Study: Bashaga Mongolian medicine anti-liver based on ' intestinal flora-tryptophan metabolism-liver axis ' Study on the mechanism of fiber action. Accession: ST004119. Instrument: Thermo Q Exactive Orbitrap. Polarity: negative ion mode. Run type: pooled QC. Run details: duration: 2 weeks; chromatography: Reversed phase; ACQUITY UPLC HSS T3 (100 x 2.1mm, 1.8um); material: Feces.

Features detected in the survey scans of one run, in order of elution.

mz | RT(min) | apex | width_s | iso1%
509.3302 | 9.25 | 3.0e4 | 9 | -
467.3153 | 9.29 | 2.2e5 | 13 | 27
313.1114 | 9.29 | 1.0e5 | 17 | -
473.3639 | 9.29 | 9.8e4 | 21 | 38
437.3272 | 9.29 | 9.0e4 | 15 | -
134.8987 | 9.29 | 8.2e4 | 13 | -
443.3166 | 9.29 | 6.9e4 | 6 | -
481.2575 | 9.29 | 6.9e4 | 22 | -
559.3247 | 9.29 | 4.3e4 | 9 | -
102.9323 | 9.29 | 4.3e4 | 37 | -
177.9077 | 9.29 | 4.2e4 | 11 | -
146.0237 | 9.29 | 3.7e4 | 32 | -
420.8417 | 9.29 | 3.6e4 | 24 | -
182.8959 | 9.29 | 3.5e4 | 26 | -
335.8623 | 9.29 | 3.4e4 | 17 | -
539.3047 | 9.29 | 3.2e4 | 11 | -
216.8800 | 9.32 | 4.9e5 | 8 | -
582.2335 | 9.32 | 3.9e5 | 11 | -
371.1531 | 9.32 | 3.8e5 | 6 | -
118.8985 | 9.32 | 3.2e5 | 8 | -
494.3339 | 9.32 | 3.0e5 | 6 | -
218.8760 | 9.32 | 2.6e5 | 8 | -
339.2152 | 9.32 | 2.4e5 | 11 | -
584.2301 | 9.32 | 2.4e5 | 6 | -
194.9052 | 9.32 | 1.9e5 | 8 | -
152.8856 | 9.32 | 1.7e5 | 8 | -
532.3021 | 9.32 | 1.5e5 | 8 | -
564.2398 | 9.32 | 1.5e5 | 8 | -
120.8955 | 9.32 | 1.4e5 | 8 | -
138.8889 | 9.32 | 1.3e5 | 13 | -
592.2628 | 9.32 | 1.2e5 | 6 | -
220.8726 | 9.32 | 1.1e5 | 8 | -
321.2436 | 9.32 | 1.1e5 | 11 | -
148.9692 | 9.32 | 1.0e5 | 8 | -
169.8331 | 9.32 | 9.9e4 | 11 | -
189.8609 | 9.32 | 8.9e4 | 13 | -
167.8358 | 9.32 | 8.9e4 | 8 | -
151.8887 | 9.32 | 8.5e4 | 11 | -
213.8826 | 9.32 | 8.4e4 | 11 | -
394.8908 | 9.32 | 8.3e4 | 26 | -
609.2528 | 9.32 | 7.7e4 | 8 | -
482.7895 | 9.32 | 7.6e4 | 45 | -
539.1722 | 9.32 | 6.6e4 | 15 | -
549.2927 | 9.32 | 6.0e4 | 8 | -
573.4158 | 9.32 | 5.9e4 | 9 | -
121.9429 | 9.32 | 5.4e4 | 11 | -
215.8797 | 9.32 | 4.8e4 | 15 | -
511.2734 | 9.32 | 4.7e4 | 19 | -
157.9303 | 9.32 | 4.1e4 | 24 | -
377.2719 | 9.32 | 3.5e4 | 30 | -
328.0523 | 9.32 | 3.4e4 | 58 | -
466.3313 | 9.36 | 3.0e5 | 9 | 25
567.3328 | 9.36 | 1.8e5 | 6 | -
429.3008 | 9.36 | 1.0e5 | 9 | -
411.2209 | 9.36 | 8.3e4 | 13 | -
571.4009 | 9.36 | 6.7e4 | 6 | -
461.3639 | 9.36 | 4.1e4 | 11 | -
171.9461 | 9.36 | 3.9e4 | 30 | -
115.9152 | 9.36 | 3.7e4 | 15 | -
538.3235 | 9.39 | 3.4e5 | 9 | 25
146.9225 | 9.39 | 1.7e5 | 162 | -
356.2809 | 9.39 | 1.2e5 | 13 | -
605.4424 | 9.39 | 1.0e5 | 47 | -
507.2342 | 9.39 | 1.0e5 | 19 | -
262.8582 | 9.39 | 5.6e4 | 13 | -
543.3315 | 9.39 | 5.5e4 | 11 | -
290.8539 | 9.39 | 5.4e4 | 41 | -
351.1270 | 9.39 | 4.2e4 | 11 | -
408.7891 | 9.39 | 3.3e4 | 21 | -
637.4679 | 9.39 | 2.8e4 | 36 | -
440.1190 | 9.43 | 2.0e5 | 6 | -
459.3117 | 9.43 | 1.6e5 | 11 | 43
511.3050 | 9.43 | 1.3e5 | 11 | -
621.4011 | 9.43 | 1.3e5 | 9 | -
415.1794 | 9.43 | 1.1e5 | 9 | -
564.3387 | 9.43 | 9.9e4 | 9 | -
476.0960 | 9.43 | 8.1e4 | 6 | -
492.1093 | 9.43 | 7.4e4 | 86 | -
714.4705 | 9.43 | 6.1e4 | 67 | -
496.3128 | 9.43 | 3.4e4 | 24 | -
163.0027 | 9.43 | 3.4e4 | 19 | -
234.1577 | 9.43 | 2.7e4 | 39 | -
342.8548 | 9.43 | 2.6e4 | 30 | -
594.3778 | 9.46 | 3.6e5 | 11 | -
427.2852 | 9.46 | 2.6e5 | 6 | -
283.2279 | 9.46 | 1.9e5 | 9 | -
383.3168 | 9.46 | 1.6e5 | 21 | 30
185.9255 | 9.46 | 3.0e4 | 56 | -
343.8936 | 9.46 | 2.6e4 | 24 | -
413.3062 | 9.50 | 3.8e5 | 9 | -
205.8391 | 9.50 | 8.7e4 | 15 | -
236.8167 | 9.50 | 8.5e4 | 13 | -
215.8680 | 9.50 | 6.8e4 | 19 | -
481.3541 | 9.50 | 6.4e4 | 17 | -
246.8638 | 9.50 | 5.3e4 | 19 | -
225.8969 | 9.50 | 4.7e4 | 11 | -
324.8461 | 9.50 | 4.6e4 | 13 | -
643.4209 | 9.50 | 3.7e4 | 9 | -
323.8132 | 9.50 | 3.0e4 | 13 | -
209.8333 | 9.50 | 2.9e4 | 11 | -
123.9008 | 9.50 | 2.8e4 | 17 | -
362.7837 | 9.50 | 2.4e4 | 26 | -
129.9352 | 9.54 | 1.2e5 | 41 | -
447.3483 | 9.54 | 9.6e4 | 7 | -
519.0728 | 9.54 | 3.7e4 | 13 | -
161.8489 | 9.54 | 3.5e4 | 15 | -
193.8149 | 9.54 | 3.2e4 | 11 | -
232.8586 | 9.54 | 3.0e4 | 11 | -
163.8460 | 9.54 | 2.5e4 | 17 | -
356.2807 | 9.57 | 2.5e5 | 9 | -
469.3688 | 9.57 | 1.2e5 | 9 | -
163.8964 | 9.57 | 9.0e4 | 19 | -
435.3120 | 9.57 | 6.9e4 | 13 | -
119.9064 | 9.57 | 5.1e4 | 17 | -
313.2750 | 9.57 | 4.3e4 | 15 | -
165.8935 | 9.57 | 3.8e4 | 13 | -
358.8411 | 9.57 | 3.8e4 | 21 | -
127.0138 | 9.57 | 3.0e4 | 17 | -
517.0758 | 9.57 | 2.7e4 | 11 | -
569.1818 | 9.57 | 2.7e4 | 15 | -
433.3323 | 9.61 | 2.8e5 | 11 | 30
719.5101 | 9.61 | 2.6e5 | 6 | -
447.2750 | 9.61 | 1.4e5 | 8 | -
471.3478 | 9.61 | 1.3e5 | 9 | -
499.3098 | 9.61 | 7.2e4 | 17 | 46
490.3308 | 9.61 | 5.5e4 | 9 | -
146.9265 | 9.61 | 3.5e4 | 13 | -
340.8550 | 9.61 | 3.3e4 | 28 | -
216.9441 | 9.61 | 2.7e4 | 45 | -
427.2827 | 9.64 | 4.0e5 | 8 | 31
473.2884 | 9.64 | 3.9e5 | 6 | -
455.3167 | 9.64 | 3.7e5 | 8 | 27
397.1686 | 9.64 | 3.4e5 | 8 | -
490.2791 | 9.64 | 2.6e5 | 6 | -
593.3693 | 9.64 | 1.6e5 | 11 | -
503.2111 | 9.64 | 4.5e4 | 13 | -
347.2592 | 9.64 | 4.5e4 | 15 | -
417.3011 | 9.64 | 3.3e4 | 13 | -
469.1901 | 9.68 | 4.1e5 | 6 | -
471.3110 | 9.68 | 4.0e5 | 8 | 30
436.1923 | 9.68 | 3.8e5 | 8 | -
452.1874 | 9.68 | 3.8e5 | 6 | -
451.2007 | 9.68 | 3.5e5 | 6 | -
478.1347 | 9.68 | 3.4e5 | 11 | 29
514.1111 | 9.68 | 2.5e5 | 11 | 28
498.1922 | 9.68 | 2.5e5 | 8 | -
553.1204 | 9.68 | 2.5e5 | 8 | 37
486.1202 | 9.68 | 2.4e5 | 6 | -
488.1639 | 9.68 | 2.1e5 | 8 | -
437.2365 | 9.68 | 1.6e5 | 15 | -
451.1801 | 9.68 | 1.2e5 | 8 | -
501.3429 | 9.68 | 1.2e5 | 8 | -
431.3165 | 9.68 | 9.8e4 | 17 | -
430.1453 | 9.68 | 9.5e4 | 8 | -
538.1722 | 9.68 | 8.2e4 | 6 | -
301.0332 | 9.68 | 8.1e4 | 30 | -
321.0435 | 9.68 | 7.1e4 | 21 | -
521.2940 | 9.68 | 6.5e4 | 19 | -
518.1046 | 9.68 | 5.8e4 | 15 | -
539.2998 | 9.68 | 5.7e4 | 34 | -
477.3586 | 9.68 | 4.8e4 | 11 | -
377.1063 | 9.68 | 4.1e4 | 6 | -
715.4738 | 9.68 | 3.6e4 | 39 | -
564.3387 | 9.71 | 4.1e5 | 8 | 23
537.3203 | 9.71 | 2.0e5 | 11 | -
326.9034 | 9.71 | 6.2e4 | 88 | -
134.8981 | 9.71 | 5.2e4 | 21 | -
382.2965 | 9.71 | 5.2e4 | 8 | -
606.4453 | 9.71 | 5.1e4 | 47 | -
543.3357 | 9.71 | 5.0e4 | 13 | -
337.8616 | 9.71 | 4.2e4 | 43 | -
537.2447 | 9.71 | 4.1e4 | 21 | -
527.3047 | 9.71 | 3.4e4 | 19 | -
411.1261 | 9.71 | 2.9e4 | 11 | -
114.9328 | 9.75 | 4.3e5 | 45 | -
106.0398 | 9.75 | 2.4e5 | 19 | -
471.3257 | 9.75 | 9.8e4 | 21 | -
134.8893 | 9.75 | 7.2e4 | 19 | -
457.3324 | 9.75 | 6.0e4 | 24 | -
535.2732 | 9.75 | 5.4e4 | 11 | -
415.2848 | 9.75 | 4.9e4 | 11 | -
145.0501 | 9.75 | 4.2e4 | 26 | -
119.8986 | 9.75 | 3.2e4 | 15 | -
425.2832 | 9.75 | 3.1e4 | 17 | -
268.7790 | 9.75 | 2.7e4 | 34 | -
134.8523 | 9.75 | 2.7e4 | 17 | -
227.9348 | 9.75 | 2.4e4 | 30 | -
112.9844 | 9.78 | 4.7e5 | 52 | -
518.3731 | 9.78 | 4.0e5 | 6 | 29
150.8885 | 9.78 | 3.3e5 | 19 | -
528.4019 | 9.78 | 2.9e5 | 6 | -
118.8985 | 9.78 | 2.4e5 | 17 | -
498.3441 | 9.78 | 2.3e5 | 15 | 27
452.2783 | 9.78 | 1.9e5 | 24 | 25
138.8889 | 9.78 | 1.2e5 | 21 | -
582.2142 | 9.78 | 1.0e5 | 6 | -
612.3152 | 9.78 | 1.0e5 | 15 | -
148.9178 | 9.78 | 9.9e4 | 71 | -
152.8855 | 9.78 | 9.9e4 | 19 | -
120.8955 | 9.78 | 9.7e4 | 21 | -
603.4265 | 9.78 | 5.8e4 | 39 | 55
605.4786 | 9.78 | 5.4e4 | 58 | -
409.3323 | 9.78 | 4.9e4 | 15 | -
606.4818 | 9.78 | 3.6e4 | 6 | -
509.3846 | 9.78 | 3.4e4 | 30 | -
406.1453 | 9.82 | 4.6e5 | 9 | 30
607.4582 | 9.82 | 4.3e5 | 13 | 44
356.2054 | 9.82 | 3.5e5 | 11 | -
375.1483 | 9.82 | 2.6e5 | 9 | -
118.9256 | 9.82 | 2.5e5 | 17 | -
393.1377 | 9.82 | 1.7e5 | 9 | -
461.3276 | 9.82 | 1.7e5 | 9 | -
407.2028 | 9.82 | 1.4e5 | 13 | -
444.3121 | 9.82 | 1.2e5 | 15 | -
438.0589 | 9.82 | 1.1e5 | 6 | -
691.5391 | 9.82 | 9.8e4 | 39 | -
329.0282 | 9.82 | 7.9e4 | 26 | -
194.9236 | 9.82 | 7.7e4 | 58 | -
639.4843 | 9.82 | 7.1e4 | 13 | 37
459.3484 | 9.82 | 6.5e4 | 15 | -
489.2314 | 9.82 | 4.1e4 | 17 | -
134.9357 | 9.82 | 3.9e4 | 17 | -
157.9302 | 9.82 | 3.6e4 | 9 | -
138.0185 | 9.82 | 3.1e4 | 30 | -
507.2732 | 9.86 | 1.5e5 | 6 | -
535.3489 | 9.86 | 1.1e5 | 11 | -
353.2311 | 9.86 | 1.0e5 | 6 | -
629.4391 | 9.86 | 5.9e4 | 13 | -
116.9228 | 9.86 | 5.8e4 | 32 | -
340.2857 | 9.86 | 4.8e4 | 13 | -
225.1492 | 9.86 | 2.9e4 | 43 | -
177.0912 | 9.86 | 2.9e4 | 47 | -
516.1083 | 9.89 | 2.0e5 | 9 | -
609.4726 | 9.89 | 1.6e5 | 11 | 34
410.2735 | 9.89 | 1.1e5 | 6 | -
512.3049 | 9.89 | 8.0e4 | 17 | -
260.9163 | 9.89 | 6.2e4 | 15 | -
705.5304 | 9.89 | 4.6e4 | 11 | -
354.8286 | 9.89 | 2.8e4 | 43 | -
473.2911 | 9.93 | 2.1e5 | 9 | -
338.2704 | 9.93 | 9.9e4 | 17 | 23
615.3150 | 9.93 | 4.1e4 | 11 | -
541.3164 | 9.93 | 4.0e4 | 11 | -
222.8296 | 9.93 | 3.6e4 | 15 | -
326.2702 | 9.96 | 2.5e5 | 6 | -
234.8195 | 9.96 | 1.8e5 | 28 | -
561.2807 | 9.96 | 6.6e4 | 34 | -
415.3219 | 9.96 | 5.0e4 | 9 | -
527.3400 | 9.96 | 2.6e4 | 47 | -
356.1299 | 10.00 | 4.4e5 | 9 | 27
346.1010 | 10.00 | 3.1e5 | 9 | -
509.2884 | 10.00 | 2.3e5 | 11 | -
412.1048 | 10.00 | 1.7e5 | 9 | -
541.2263 | 10.00 | 1.6e5 | 6 | -
473.3636 | 10.00 | 1.2e5 | 15 | 35
339.1268 | 10.00 | 9.9e4 | 9 | -
463.2830 | 10.00 | 8.1e4 | 9 | -
323.2593 | 10.00 | 7.3e4 | 9 | -
464.2843 | 10.00 | 4.9e4 | 11 | -
368.1297 | 10.00 | 4.0e4 | 11 | -
275.9060 | 10.00 | 3.6e4 | 43 | -
277.9066 | 10.00 | 2.9e4 | 17 | -
148.9381 | 10.00 | 2.9e4 | 47 | -
474.8341 | 10.00 | 2.7e4 | 19 | -
327.2905 | 10.03 | 1.1e5 | 13 | -
565.3596 | 10.03 | 1.0e5 | 13 | 53
715.3904 | 10.03 | 9.3e4 | 15 | -
554.3832 | 10.03 | 4.7e4 | 15 | -
255.8223 | 10.03 | 4.5e4 | 19 | -
294.8306 | 10.03 | 3.3e4 | 11 | -
347.2230 | 10.03 | 2.8e4 | 13 | -
314.8789 | 10.03 | 2.7e4 | 19 | -
241.7930 | 10.03 | 2.7e4 | 19 | -
136.0253 | 10.03 | 2.6e4 | 36 | -
198.9334 | 10.03 | 2.6e4 | 52 | -
365.2369 | 10.07 | 2.0e5 | 15 | 18
163.8964 | 10.07 | 8.3e4 | 13 | -
115.9151 | 10.07 | 7.8e4 | 26 | -
163.9126 | 10.07 | 5.8e4 | 36 | -
218.8246 | 10.07 | 5.1e4 | 17 | -
235.8198 | 10.07 | 4.3e4 | 22 | -
200.8508 | 10.07 | 3.9e4 | 28 | -
165.8936 | 10.07 | 3.7e4 | 13 | -
310.8416 | 10.07 | 3.6e4 | 17 | -
343.8933 | 10.07 | 3.4e4 | 11 | -
403.8525 | 10.07 | 3.0e4 | 19 | -
286.8411 | 10.07 | 2.9e4 | 19 | -
237.8391 | 10.07 | 2.8e4 | 11 | -
127.8690 | 10.07 | 2.8e4 | 15 | -
130.0400 | 10.07 | 2.7e4 | 36 | -
378.3015 | 10.11 | 3.2e5 | 9 | -
475.3427 | 10.11 | 1.3e5 | 9 | -
173.9253 | 10.11 | 1.3e5 | 34 | -
431.3167 | 10.11 | 1.2e5 | 17 | 32
209.9184 | 10.11 | 1.2e5 | 75 | -
235.8436 | 10.11 | 6.1e4 | 45 | -
593.2185 | 10.11 | 5.7e4 | 30 | -
119.9064 | 10.11 | 5.3e4 | 19 | -
191.1071 | 10.11 | 4.1e4 | 49 | -
637.4682 | 10.11 | 4.0e4 | 13 | -
154.8677 | 10.11 | 3.9e4 | 19 | -
219.8718 | 10.11 | 3.3e4 | 17 | -
317.7788 | 10.11 | 3.2e4 | 11 | -
219.8450 | 10.11 | 3.0e4 | 15 | -
119.8987 | 10.11 | 3.0e4 | 11 | -
426.8013 | 10.11 | 2.8e4 | 30 | -
256.8462 | 10.14 | 3.6e5 | 36 | -
456.1612 | 10.14 | 2.4e5 | 6 | -
499.3099 | 10.14 | 2.0e5 | 21 | 34
479.2839 | 10.14 | 1.6e5 | 36 | 34
116.9320 | 10.14 | 1.1e5 | 13 | -
447.3483 | 10.14 | 1.0e5 | 15 | -
397.1685 | 10.14 | 7.7e4 | 9 | -
134.8986 | 10.14 | 6.6e4 | 11 | -
382.2207 | 10.14 | 6.3e4 | 6 | -
342.8727 | 10.14 | 5.6e4 | 58 | -
239.1287 | 10.14 | 5.5e4 | 24 | -
519.2784 | 10.14 | 5.4e4 | 17 | -
274.8855 | 10.14 | 5.1e4 | 58 | -
358.8412 | 10.14 | 4.5e4 | 21 | -
495.2994 | 10.14 | 4.3e4 | 17 | -
363.9101 | 10.14 | 4.2e4 | 9 | -
123.9008 | 10.14 | 4.2e4 | 26 | -
145.9301 | 10.14 | 3.5e4 | 34 | -
384.7663 | 10.14 | 3.4e4 | 13 | -
427.8500 | 10.14 | 3.4e4 | 30 | -
327.2329 | 10.18 | 2.0e5 | 9 | -
284.8412 | 10.18 | 1.7e5 | 34 | -
419.3178 | 10.18 | 1.1e5 | 6 | -
218.8525 | 10.18 | 6.6e4 | 30 | -
257.8565 | 10.18 | 6.5e4 | 32 | -
698.3879 | 10.18 | 5.9e4 | 19 | -
338.7610 | 10.18 | 5.8e4 | 19 | -
306.8232 | 10.18 | 4.9e4 | 24 | -
411.8811 | 10.18 | 3.8e4 | 24 | -
130.9279 | 10.18 | 3.6e4 | 19 | -
524.3093 | 10.18 | 3.4e4 | 13 | -
433.3323 | 10.21 | 3.5e5 | 9 | 31
481.2982 | 10.21 | 2.7e5 | 28 | 35
316.7786 | 10.21 | 7.0e4 | 26 | -
323.8134 | 10.21 | 5.7e4 | 28 | -
189.8503 | 10.21 | 5.6e4 | 21 | -
212.9103 | 10.21 | 5.2e4 | 34 | -
413.8814 | 10.21 | 4.7e4 | 45 | -
174.8630 | 10.21 | 4.6e4 | 64 | -
578.2714 | 10.21 | 3.6e4 | 17 | -
378.7535 | 10.21 | 3.4e4 | 13 | -
371.8612 | 10.21 | 3.4e4 | 13 | -
491.2471 | 10.25 | 4.9e5 | 8 | -
427.2983 | 10.25 | 4.0e5 | 8 | -
382.1452 | 10.25 | 2.6e5 | 8 | -
571.2891 | 10.25 | 2.1e5 | 30 | 26
217.8534 | 10.25 | 1.7e5 | 79 | -
760.5577 | 10.25 | 9.9e4 | 11 | -
253.1445 | 10.25 | 9.9e4 | 51 | -
352.2857 | 10.25 | 8.9e4 | 13 | -
214.8588 | 10.25 | 8.8e4 | 19 | -
507.2732 | 10.25 | 8.3e4 | 19 | -
295.9225 | 10.25 | 7.4e4 | 43 | -
174.8863 | 10.25 | 6.7e4 | 28 | -
215.0011 | 10.25 | 5.1e4 | 30 | -
208.8244 | 10.25 | 3.9e4 | 36 | -
254.8517 | 10.25 | 3.6e4 | 23 | -
665.4989 | 10.25 | 3.2e4 | 15 | -
204.9239 | 10.25 | 3.2e4 | 15 | -
461.3638 | 10.29 | 1.2e5 | 11 | -
438.1201 | 10.29 | 1.0e5 | 8 | -
257.8464 | 10.29 | 8.7e4 | 36 | -
293.2124 | 10.29 | 5.5e4 | 13 | -
285.2435 | 10.32 | 4.0e5 | 9 | 29
429.1951 | 10.32 | 2.8e5 | 13 | -
418.9154 | 10.32 | 5.6e4 | 9 | -
441.3586 | 10.32 | 3.4e4 | 17 | -
163.1108 | 10.36 | 4.5e5 | 9 | -
345.8940 | 10.36 | 3.1e4 | 32 | -
291.8755 | 10.36 | 2.5e4 | 15 | -
699.3920 | 10.36 | 2.4e4 | 24 | -
422.1322 | 10.39 | 3.7e5 | 8 | -
432.1609 | 10.39 | 2.5e5 | 6 | -
441.3124 | 10.39 | 2.3e5 | 6 | -
699.3197 | 10.39 | 1.7e5 | 11 | 47
106.0398 | 10.39 | 1.4e5 | 9 | -
575.4676 | 10.39 | 5.4e4 | 11 | -
306.9191 | 10.39 | 2.5e4 | 51 | -
401.1638 | 10.43 | 4.7e5 | 6 | -
118.9256 | 10.43 | 4.5e5 | 32 | -
117.9237 | 10.43 | 1.8e5 | 30 | -
489.2319 | 10.43 | 1.7e5 | 6 | -
389.3064 | 10.43 | 1.3e5 | 8 | -
461.3276 | 10.43 | 1.2e5 | 13 | -
424.1288 | 10.43 | 1.1e5 | 8 | -
125.9277 | 10.43 | 1.0e5 | 11 | -
321.0436 | 10.43 | 8.1e4 | 15 | -
585.4157 | 10.43 | 7.2e4 | 13 | -
698.9091 | 10.43 | 7.1e4 | 13 | -
149.0095 | 10.43 | 5.4e4 | 21 | -
211.9139 | 10.43 | 5.3e4 | 13 | -
611.4638 | 10.43 | 4.3e4 | 11 | -
360.1167 | 10.46 | 4.2e5 | 6 | -
339.1482 | 10.46 | 3.3e5 | 9 | -
